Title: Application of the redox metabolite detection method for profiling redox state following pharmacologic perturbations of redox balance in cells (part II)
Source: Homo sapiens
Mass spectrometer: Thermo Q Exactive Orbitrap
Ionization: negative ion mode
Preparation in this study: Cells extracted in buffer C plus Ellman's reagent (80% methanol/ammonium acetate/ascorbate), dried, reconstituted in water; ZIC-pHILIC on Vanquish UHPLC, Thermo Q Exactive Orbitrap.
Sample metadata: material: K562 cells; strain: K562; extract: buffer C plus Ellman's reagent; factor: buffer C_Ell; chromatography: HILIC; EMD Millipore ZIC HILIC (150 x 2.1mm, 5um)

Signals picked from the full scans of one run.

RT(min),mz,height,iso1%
0.18,135.945,4.2e5,-
0.18,128.035,3.6e5,-
0.18,137.941,2.0e5,-
0.26,115.076,3.6e5,-
0.36,121.030,3.3e5,-
0.41,128.035,3.3e5,-
0.48,121.030,3.0e5,-
0.53,100.986,4.3e5,-
0.61,122.968,3.8e5,-
0.66,115.076,3.6e5,-
0.71,81.046,6.8e5,-
0.91,135.971,3.3e5,-
0.96,143.108,6.2e5,-
0.98,91.022,8.8e5,-
0.98,100.986,3.9e5,-
1.02,290.945,6.7e4,-
1.05,81.046,6.6e5,-
1.05,146.966,3.5e5,-
1.05,135.945,3.2e5,-
1.05,86.000,1.1e5,-
1.07,244.875,2.1e5,-
1.09,117.929,9.8e5,6
1.09,194.906,7.4e5,-
1.09,114.934,4.5e5,-
1.09,138.911,4.2e5,-
1.09,216.854,3.3e5,-
1.09,178.903,2.8e5,-
1.09,118.927,2.1e5,-
1.09,256.846,1.9e5,-
1.09,201.906,1.7e5,-
1.09,133.945,1.5e5,-
1.09,156.921,1.4e5,-
1.09,161.914,1.1e5,-
1.09,195.906,1.1e5,-
1.09,278.828,9.1e4,25
1.09,99.926,9.0e4,-
1.09,300.810,6.9e4,-
1.09,272.883,6.8e4,21
1.09,300.842,6.1e4,-
1.09,328.017,6.0e4,-
1.11,284.868,1.0e5,-
1.13,115.076,3.7e5,-
1.13,316.891,1.2e5,-
1.13,260.849,7.9e4,-
1.20,350.871,7.1e4,-
1.34,143.108,6.5e5,-
1.34,121.030,3.2e5,-
1.45,135.971,2.8e5,-
1.60,883.540,8.1e5,45
1.60,885.554,7.1e5,44
1.60,134.895,6.7e5,-
1.60,745.507,6.2e5,-
1.60,834.532,5.3e5,-
1.60,865.509,4.7e5,-
1.60,887.570,3.8e5,-
1.60,771.523,3.1e5,-
1.60,465.305,2.9e5,32
1.60,89.024,2.7e5,-
1.60,793.508,2.4e5,-
1.60,136.892,2.3e5,-
1.60,248.973,9.6e4,-
1.60,410.222,8.2e4,-
1.60,286.135,7.0e4,-
1.62,287.143,5.2e5,30
1.62,463.265,1.1e5,40
1.62,472.347,7.3e4,-
1.62,619.219,7.2e4,-
1.62,647.250,7.0e4,-
1.62,686.481,6.1e4,-
1.64,746.515,7.1e5,-
1.64,861.556,7.0e5,-
1.64,835.538,5.9e5,81
1.64,945.361,4.8e5,-
1.64,760.521,4.7e5,46
1.64,892.577,4.0e5,-
1.64,833.523,3.8e5,-
1.64,786.535,3.5e5,-
1.64,720.500,2.9e5,60
1.64,863.568,2.1e5,-
1.64,313.079,1.9e5,-
1.64,799.554,1.7e5,-
1.64,857.525,1.2e5,-
1.64,807.507,1.2e5,-
1.64,462.257,1.0e5,-
1.64,363.327,9.8e4,-
1.64,672.499,9.6e4,-
1.64,321.211,9.3e4,-
1.64,473.283,9.2e4,-
1.64,684.266,9.2e4,-
1.64,367.359,8.9e4,-
1.64,83.060,7.8e4,-
1.64,288.141,7.5e4,-
1.64,697.295,7.3e4,-
1.64,416.761,7.3e4,47
1.64,239.149,6.1e4,-
1.65,534.489,5.4e5,52
1.65,365.343,3.7e5,-
1.65,465.289,1.9e5,48
1.67,339.200,1.0e6,21
1.67,842.561,8.6e5,67
